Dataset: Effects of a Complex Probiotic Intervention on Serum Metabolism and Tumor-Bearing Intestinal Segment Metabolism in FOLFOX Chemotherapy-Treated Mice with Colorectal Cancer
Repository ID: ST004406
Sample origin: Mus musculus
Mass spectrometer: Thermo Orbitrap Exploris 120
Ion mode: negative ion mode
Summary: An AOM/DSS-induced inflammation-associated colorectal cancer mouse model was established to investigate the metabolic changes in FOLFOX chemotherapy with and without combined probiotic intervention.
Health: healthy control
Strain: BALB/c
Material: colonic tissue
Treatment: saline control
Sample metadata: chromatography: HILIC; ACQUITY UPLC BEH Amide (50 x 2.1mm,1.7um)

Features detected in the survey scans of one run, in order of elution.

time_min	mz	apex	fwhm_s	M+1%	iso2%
1.64	180.027	4.9e5	15	-	-
1.64	163.061	2.8e5	5	-	-
1.64	820.615	2.2e5	7	65	-
1.64	843.658	1.9e5	6	-	-
1.64	396.107	1.4e5	4	-	-
1.64	183.001	1.4e5	9	-	-
1.65	333.111	3.9e5	5	-	-
1.65	815.625	3.8e5	6	43	-
1.65	227.201	3.6e5	32	-	-
1.65	140.986	3.3e5	23	-	-
1.65	818.600	3.2e5	7	79	-
1.65	192.958	2.3e5	21	-	-
1.65	359.094	2.2e5	4	-	-
1.65	98.030	2.1e5	20	-	-
1.65	380.027	1.9e5	9	-	-
1.65	817.596	1.7e5	7	-	-
1.65	180.077	1.5e5	17	-	-
1.66	151.039	9.8e5	5	-	-
1.66	296.099	5.2e5	6	-	-
1.66	142.025	4.5e5	27	-	-
1.66	240.035	4.2e5	14	-	-
1.66	107.050	3.6e5	5	-	-
1.66	293.064	3.4e5	4	-	-
1.66	332.075	3.0e5	5	-	-
1.66	441.239	2.9e5	5	-	-
1.66	295.061	2.8e5	19	-	-
1.66	865.505	2.1e5	5	-	-
1.66	741.543	2.0e5	9	-	-
1.66	257.088	2.0e5	3	-	-
1.66	320.084	1.8e5	3	-	-
1.66	236.991	1.4e5	12	-	-
1.67	111.947	4.9e5	24	-	-
1.67	144.030	3.9e5	28	-	-
1.67	822.511	3.3e5	5	56	43
1.67	838.486	2.4e5	4	-	-
1.67	397.993	2.4e5	7	-	-
1.67	103.029	2.2e5	14	-	-
1.67	148.040	2.1e5	29	-	-
1.67	176.980	2.1e5	20	-	-
1.67	797.492	1.9e5	4	-	-
1.67	811.467	1.6e5	4	-	-
1.67	813.464	1.4e5	3	-	-
1.68	735.519	1.1e6	6	53	-
1.68	115.040	1.0e6	7	-	-
1.68	405.263	6.6e5	7	31	-
1.68	790.570	6.1e5	6	77	-
1.68	792.584	4.8e5	7	63	-
1.68	182.012	4.1e5	4	-	-
1.68	228.027	2.8e5	23	-	-
1.68	849.531	2.7e5	5	57	-
1.68	795.494	2.6e5	5	-	-
1.68	253.048	2.5e5	3	-	-
1.68	211.027	2.5e5	3	-	-
1.68	382.079	2.4e5	3	-	-
1.68	143.991	2.2e5	19	-	-
1.68	561.168	2.1e5	7	-	-
1.68	194.056	1.9e5	29	-	-
1.68	197.807	1.8e5	15	-	-
1.68	158.082	1.7e5	4	-	-
1.68	179.055	1.7e5	17	-	-
1.68	819.539	1.7e5	4	-	-
1.69	763.552	1.0e6	7	-	-
1.69	787.594	9.4e5	5	48	-
1.69	532.375	7.1e5	6	35	-
1.69	789.611	6.8e5	7	48	-
1.69	762.539	6.7e5	6	-	-
1.69	544.375	6.4e5	6	32	-
1.69	569.355	4.8e5	6	-	-
1.69	159.056	3.7e5	17	-	-
1.69	602.300	3.6e5	5	-	-
1.69	520.374	3.6e5	5	-	-
1.69	231.044	3.3e5	4	-	-
1.69	453.153	2.8e5	3	-	-
1.69	544.334	2.0e5	5	-	-
1.69	294.039	1.9e5	3	-	-
1.69	81.949	1.8e5	5	-	-
1.69	142.050	1.7e5	5	-	-
1.69	577.322	1.4e5	3	-	-
1.69	452.102	1.3e5	7	-	-
1.71	386.075	1.5e6	13	15	-
1.71	155.001	1.2e6	19	-	-
1.71	542.319	9.8e5	3	37	-
1.71	805.600	4.0e5	6	-	-
1.71	154.050	3.7e5	14	-	-
1.71	605.320	3.3e5	4	-	-
1.71	379.097	2.9e5	10	-	-
1.71	153.868	2.4e5	23	-	-
1.71	709.503	2.0e5	3	-	-
1.71	723.518	2.0e5	5	-	-
1.71	628.358	1.7e5	3	-	-
1.71	84.951	1.6e5	5	-	-
1.71	401.085	1.4e5	8	-	-
1.71	351.084	1.4e5	8	-	-
1.72	800.589	5.4e5	7	46	-
1.72	578.299	5.0e5	4	-	-
1.72	566.343	4.5e5	5	-	-
1.72	84.620	4.4e5	5	-	-
1.72	803.588	3.9e5	5	-	-
1.72	456.101	3.5e5	7	-	-
1.72	325.062	2.9e5	15	-	-
1.72	608.387	2.6e5	4	-	-
1.72	454.118	2.6e5	13	-	-
1.72	646.367	2.4e5	4	-	-
1.72	565.325	2.3e5	4	-	-
1.72	197.056	2.2e5	31	-	-
1.72	807.604	2.1e5	4	-	-
1.72	555.340	2.1e5	3	-	-
1.72	183.027	2.0e5	9	-	-
1.72	682.354	1.8e5	4	-	-
1.72	84.732	1.7e5	4	-	-
1.72	592.396	1.5e5	3	-	-
1.72	781.458	1.5e5	3	-	-
1.73	100.004	1.4e6	34	-	-
1.73	516.343	8.3e5	6	28	-
1.73	626.344	7.9e5	6	37	-
1.73	73.029	6.4e5	32	-	-
1.73	813.540	5.4e5	3	-	-
1.73	98.021	5.2e5	16	-	-
1.73	747.563	5.0e5	5	33	-
1.73	616.327	4.9e5	3	-	-
1.73	603.376	4.7e5	5	-	-
1.73	733.547	4.1e5	7	44	-
1.73	538.306	4.1e5	5	-	-
1.73	549.291	3.4e5	4	-	-
1.73	522.272	3.0e5	3	-	-
1.73	504.344	3.0e5	6	-	-
1.73	843.583	2.9e5	5	-	-
1.73	606.373	2.8e5	5	-	-
1.73	753.428	2.8e5	5	-	-
1.73	630.374	2.1e5	4	-	-
1.73	599.282	1.6e5	3	-	-
1.73	322.113	1.5e5	9	-	-
1.73	610.390	1.5e5	3	-	-
1.74	156.990	1.5e6	25	-	-
1.74	590.311	7.6e5	3	-	-
1.74	577.360	7.4e5	5	28	-
1.74	102.027	6.7e5	13	-	-
1.74	576.295	5.0e5	3	-	-
1.74	102.019	5.0e5	30	-	-
1.74	562.288	3.4e5	5	-	-
1.74	235.973	3.3e5	17	-	-
1.74	82.961	2.3e5	3	-	-
1.74	158.061	2.2e5	31	-	-
1.74	86.024	2.1e5	26	-	-
1.74	184.061	1.8e5	13	-	-
1.74	392.181	1.7e5	4	-	-
1.74	119.016	1.5e5	11	-	-
1.74	538.247	1.5e5	3	-	-
1.74	114.936	1.5e5	26	-	-
1.75	277.064	1.2e6	4	-	-
1.75	969.663	1.2e6	4	48	28
1.75	602.344	1.0e6	6	31	18
1.75	574.280	9.6e5	3	27	-
1.75	146.027	7.5e5	6	-	-
1.75	546.316	5.9e5	5	37	-
1.75	1164.861	5.4e5	3	55	-
1.75	520.256	4.7e5	4	-	-
1.75	547.274	4.4e5	4	-	-
1.75	620.353	4.4e5	5	-	-
1.75	563.248	3.5e5	3	-	-
1.75	135.980	3.2e5	29	-	-
1.75	536.230	3.0e5	3	-	-
1.75	642.359	2.4e5	6	-	-
1.75	339.077	2.4e5	4	-	-
1.75	893.552	2.2e5	3	-	-
1.75	113.024	1.6e5	25	-	-
1.75	125.899	1.5e5	15	-	-
1.76	361.124	1.8e6	9	18	-
1.76	727.411	1.8e6	6	34	-
1.76	967.648	1.8e6	3	47	-
1.76	478.328	1.3e6	5	28	-
1.76	544.300	1.3e6	6	32	-
1.76	527.310	1.1e6	6	-	-
1.76	366.134	1.0e6	8	-	-
1.76	953.632	9.9e5	3	45	-
1.76	580.360	9.0e5	6	43	-
1.76	955.648	7.0e5	4	56	-
1.76	199.087	5.8e5	4	-	-
1.76	225.016	5.8e5	16	-	-
1.76	740.368	4.9e5	3	-	-
1.76	552.365	4.8e5	5	34	-
1.76	869.551	4.4e5	3	-	-
1.76	905.515	4.1e5	4	65	-
1.76	290.051	3.9e5	23	-	-
1.76	104.034	3.5e5	13	-	-
1.76	148.007	3.3e5	4	-	-
1.76	162.022	3.1e5	3	-	-
1.76	550.349	2.9e5	5	-	-
1.76	965.633	2.8e5	3	-	-
1.76	95.025	2.7e5	23	-	-
1.76	134.047	2.5e5	25	-	-
1.76	434.238	2.3e5	9	-	-
1.76	423.153	2.2e5	3	-	-
1.76	1043.700	2.1e5	3	-	-
1.76	308.000	2.1e5	32	-	-
1.76	742.383	2.0e5	3	-	-
1.76	219.175	2.0e5	30	-	-
1.76	365.137	1.8e5	5	-	-
1.76	74.024	1.8e5	13	-	-
1.76	114.056	1.7e5	26	-	-
1.76	90.027	1.5e5	26	-	-
1.76	182.031	1.5e5	7	-	-
1.76	675.334	1.4e5	5	-	-
1.76	236.104	1.3e5	21	-	-
1.77	562.349	1.1e6	6	35	-
1.77	560.273	7.7e5	6	26	-
1.77	485.090	7.6e5	19	-	-
1.77	951.616	7.5e5	4	48	-
1.77	528.308	7.4e5	5	31	-
1.77	130.014	6.6e5	19	-	-
1.77	949.600	4.9e5	5	58	-
1.77	109.040	4.0e5	19	-	-
1.77	371.243	3.5e5	13	-	-
1.77	947.583	3.4e5	4	63	-
1.77	84.009	2.6e5	42	-	-
1.77	878.495	2.5e5	3	-	-
1.77	309.279	2.5e5	102	-	-
1.77	641.348	2.5e5	4	-	-
1.77	103.069	2.0e5	3	-	-
1.77	166.062	1.9e5	29	-	-
1.77	294.077	1.8e5	23	-	-
1.77	871.570	1.7e5	3	-	-
1.77	239.076	1.7e5	23	-	-
1.77	756.400	1.6e5	3	-	-
1.77	1004.625	1.5e5	3	-	-
1.78	656.337	1.2e6	6	35	-
1.78	653.339	1.1e6	5	-	-
1.78	284.266	7.9e5	42	-	-
1.78	939.617	5.8e5	4	87	-
1.78	347.108	4.7e5	9	-	-
1.78	655.356	4.3e5	6	-	-
1.78	673.320	4.3e5	5	-	-
1.78	1017.685	3.9e5	5	81	-
1.78	867.536	3.6e5	3	-	-
1.78	907.529	3.0e5	4	-	-
1.78	484.281	2.7e5	5	-	-
1.78	364.123	2.6e5	7	-	-
1.78	987.581	2.1e5	3	-	-
1.78	179.032	2.0e5	17	-	-
1.79	473.116	1.7e6	10	19	-
1.79	909.545	1.1e6	3	69	-
1.79	562.222	8.6e5	5	32	-
1.79	98.395	7.7e5	3	-	-
1.79	474.297	4.3e5	7	-	-
1.79	115.575	3.9e5	3	-	-
1.79	102.845	3.8e5	4	-	-
1.79	98.506	3.8e5	3	-	-
1.79	102.957	2.3e5	3	-	-
1.79	80.600	1.8e5	4	-	-
1.79	161.035	1.7e5	31	-	-
1.79	118.014	1.5e5	27	-	-
1.80	881.515	1.3e6	3	60	-
1.80	913.605	1.2e6	5	49	-
1.80	652.308	7.1e5	6	24	-
1.80	367.098	6.3e5	17	-	-
1.80	640.344	5.7e5	6	-	-
1.80	536.334	5.4e5	5	44	-
1.80	276.028	5.3e5	9	-	-
1.80	713.397	2.7e5	3	-	-
1.80	502.291	2.6e5	4	-	-
1.80	513.292	2.4e5	3	-	-
1.80	642.323	2.1e5	4	-	-
1.82	923.585	1.7e6	5	52	-
1.82	181.000	1.6e6	4	-	-
1.82	293.175	1.2e6	25	21	-
1.82	524.333	1.2e6	5	26	-
1.82	247.111	1.1e6	4	-	-
1.82	99.955	7.4e5	4	-	-
1.82	921.568	5.3e5	4	72	-
1.82	109.071	5.1e5	4	-	-
1.82	155.020	4.6e5	32	-	-
1.82	190.017	4.2e5	4	-	-
1.82	100.066	3.5e5	3	-	-
1.82	523.276	3.4e5	3	-	-
1.82	578.343	2.9e5	7	-	-
1.82	521.297	1.9e5	3	-	-
1.82	350.107	1.9e5	4	-	-
1.82	230.023	1.7e5	6	-	-
1.83	602.329	1.6e6	3	39	-
1.83	627.324	1.2e6	5	-	-
1.83	488.089	8.1e5	9	-	-
1.83	392.118	5.6e5	7	-	-
1.83	723.381	3.5e5	6	-	-
1.83	626.293	3.2e5	5	-	-
1.83	937.544	3.1e5	4	-	-
1.83	629.339	3.0e5	4	-	-
1.83	72.993	2.9e5	15	-	-
1.83	832.508	2.2e5	3	-	-
1.83	243.001	2.1e5	19	-	-
1.83	297.242	2.0e5	8	-	-
1.84	810.526	1.8e6	5	55	28
1.84	97.064	1.3e6	3	-	-
1.84	666.315	1.0e6	3	-	-
1.84	536.207	9.7e5	5	41	-
1.84	887.589	7.7e5	3	-	-
1.84	838.556	6.8e5	5	59	-
1.84	600.313	6.7e5	3	-	-
1.84	97.176	6.2e5	3	-	-
1.84	255.046	2.9e5	7	-	-
1.84	119.034	2.8e5	5	-	-
1.84	215.018	2.5e5	6	-	-
1.84	985.659	1.9e5	3	-	-
1.84	157.025	1.8e5	5	-	-
1.84	82.954	1.7e5	31	-	-
1.84	174.022	1.7e5	9	-	-
1.85	518.284	1.6e6	5	22	-
1.85	861.546	1.0e6	3	33	-
1.85	534.258	9.3e5	5	27	-
1.85	895.552	8.7e5	4	57	-
1.85	208.001	7.5e5	32	-	-
1.85	458.265	5.8e5	3	-	-
1.85	224.032	4.7e5	15	-	-
1.85	205.028	4.6e5	9	-	-
1.85	180.077	3.8e5	5	-	-
1.85	115.998	3.1e5	7	-	-
1.85	459.100	2.4e5	14	-	-
1.85	283.254	1.9e5	22	-	-
1.85	169.061	1.8e5	19	-	-
1.85	335.065	1.6e5	6	-	-
1.85	194.045	1.4e5	3	-	-
1.86	610.297	1.7e6	4	34	-
1.86	362.049	1.5e6	5	-	-
1.86	321.050	1.3e6	5	-	-
1.86	871.556	1.2e6	3	-	-
1.86	224.067	1.1e6	6	-	-
1.86	275.008	1.1e6	5	-	-
1.86	510.318	7.2e5	5	31	-
1.86	647.305	6.3e5	5	-	-
1.86	911.526	5.9e5	3	-	-
1.86	106.041	4.9e5	19	-	-
1.86	289.066	4.7e5	3	-	-
1.86	236.041	4.4e5	4	-	-
1.86	159.029	4.2e5	5	-	-
1.86	863.559	3.5e5	3	-	-
1.86	149.996	3.2e5	28	-	-
1.86	261.054	3.2e5	18	-	-
1.86	277.050	2.6e5	17	-	-
1.86	242.006	2.6e5	8	-	-
1.86	345.034	2.6e5	3	-	-
1.86	255.067	2.4e5	3	-	-
1.86	272.070	2.4e5	4	-	-
1.86	241.046	2.3e5	27	-	-
1.86	268.030	2.1e5	5	-	-
1.86	227.066	2.1e5	8	-	-
1.86	349.098	2.1e5	6	-	-
1.86	211.014	2.0e5	9	-	-
1.86	290.019	1.9e5	3	-	-
1.86	126.030	1.8e5	3	-	-
1.86	286.049	1.7e5	5	-	-
1.87	835.529	1.8e6	5	52	17
1.87	788.541	1.5e6	4	40	-
1.87	959.643	1.4e6	3	53	-
1.87	325.041	1.3e6	3	-	-
1.87	833.515	1.2e6	3	-	-
1.87	521.259	1.2e6	3	-	-
1.87	845.540	9.6e5	3	-	-
1.87	414.125	8.7e5	4	-	-
1.87	341.014	7.1e5	3	-	-
1.87	558.331	6.6e5	3	-	-
1.87	931.612	5.8e5	3	38	-
1.87	233.029	5.8e5	29	-	-
1.87	537.232	5.5e5	4	-	-
1.87	330.023	5.5e5	5	-	-
1.87	786.526	5.2e5	4	-	-
1.87	630.361	3.9e5	4	-	-
1.87	405.203	3.7e5	3	-	-
1.87	402.042	3.4e5	13	-	-
1.87	957.628	3.2e5	7	77	-
1.87	120.969	3.0e5	10	-	-
1.87	294.031	2.7e5	3	-	-
1.87	806.513	2.0e5	4	-	-
1.87	350.057	1.8e5	6	-	-
1.87	137.024	1.6e5	5	-	-
1.88	441.088	1.4e6	3	-	-
1.88	790.435	1.2e6	2	47	-
1.88	580.359	1.0e6	4	30	-
1.88	690.346	9.6e5	2	-	-
1.88	646.356	9.3e5	3	-	-
1.88	325.105	7.6e5	4	-	-
1.88	457.061	6.8e5	3	-	-
1.88	349.075	6.7e5	3	-	-
1.88	807.502	3.6e5	3	-	-
1.88	702.347	3.5e5	3	-	-
1.88	726.343	2.8e5	4	-	-
1.88	366.103	2.8e5	4	-	-
1.88	171.040	2.1e5	15	-	-
1.88	309.941	1.8e5	8	-	-
1.88	641.088	1.7e5	13	-	-
1.88	370.016	1.5e5	11	-	-
1.89	352.123	1.6e6	8	17	-
1.89	676.331	1.4e6	3	30	-
1.89	658.392	1.4e6	5	41	15
1.89	612.386	1.2e6	2	-	-
1.89	687.185	1.0e6	2	-	-
1.89	281.050	9.7e5	9	-	-
1.89	263.039	8.9e5	3	-	-
1.89	241.057	8.0e5	3	-	-
1.89	280.066	6.4e5	9	-	-
1.89	594.411	4.3e5	3	-	-
1.89	247.013	4.1e5	11	-	-
